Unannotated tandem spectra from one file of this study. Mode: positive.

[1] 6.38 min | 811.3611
mz 733.3482 intens 100

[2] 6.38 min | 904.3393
mz 469.3319 intens 100
mz 403.6947 intens 64
mz 422.1883 intens 52
mz 487.3424 intens 45
mz 470.3354 intens 34
mz 423.3256 intens 25
mz 488.3460 intens 15
mz 707.3752 intens 15
mz 727.4088 intens 15
mz 461.1961 intens 15
mz 904.3394 intens 11
mz 404.6965 intens 11
mz 423.1888 intens 10
mz 811.3611 intens 10
mz 746.3831 intens 9
mz 405.7148 intens 8
mz 424.3286 intens 8
mz 461.6963 intens 7
mz 822.3561 intens 7
mz 826.3235 intens 6
mz 671.3766 intens 6
mz 441.3362 intens 6

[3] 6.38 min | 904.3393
mz 780.3177 intens 100
mz 196.9571 intens 91
mz 191.9545 intens 76

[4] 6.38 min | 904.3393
mz 780.3135 intens 100
mz 191.9539 intens 74
mz 311.9969 intens 57

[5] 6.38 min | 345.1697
mz 345.1699 intens 100

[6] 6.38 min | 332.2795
mz 332.2797 intens 100

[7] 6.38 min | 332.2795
mz 332.2786 intens 100
mz 60.0451 intens 68

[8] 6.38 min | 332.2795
mz 332.2795 intens 100
mz 60.0449 intens 65

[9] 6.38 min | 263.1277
mz 198.9565 intens 100
mz 152.9513 intens 81
mz 62.0192 intens 55
mz 170.9617 intens 48
mz 154.9671 intens 40
mz 84.9601 intens 30
mz 221.9486 intens 30
mz 180.9845 intens 29
mz 92.0257 intens 27

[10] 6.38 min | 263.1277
mz 198.9568 intens 100
mz 152.9516 intens 64
mz 170.9620 intens 38
mz 180.9845 intens 36
mz 62.0191 intens 36
mz 221.9495 intens 29
mz 79.0217 intens 28
mz 154.9671 intens 28
mz 92.0299 intens 26
mz 92.0244 intens 26

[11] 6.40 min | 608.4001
mz 240.9877 intens 100
mz 301.9578 intens 96
mz 204.0003 intens 48
mz 219.9727 intens 33
mz 236.9754 intens 33
mz 223.9437 intens 30
mz 264.9703 intens 27
mz 319.0017 intens 27
mz 273.9627 intens 26
mz 256.9600 intens 24
mz 199.9880 intens 23
mz 282.0143 intens 19
mz 176.0089 intens 18
mz 219.0102 intens 17
mz 191.9777 intens 15
mz 245.0269 intens 14
mz 167.0130 intens 13
mz 227.9829 intens 12
mz 195.9489 intens 12
mz 247.0051 intens 11
mz 242.9832 intens 10
mz 539.0975 intens 10

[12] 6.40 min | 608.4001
mz 428.3347 intens 100
mz 140.1069 intens 84
mz 92.0261 intens 80
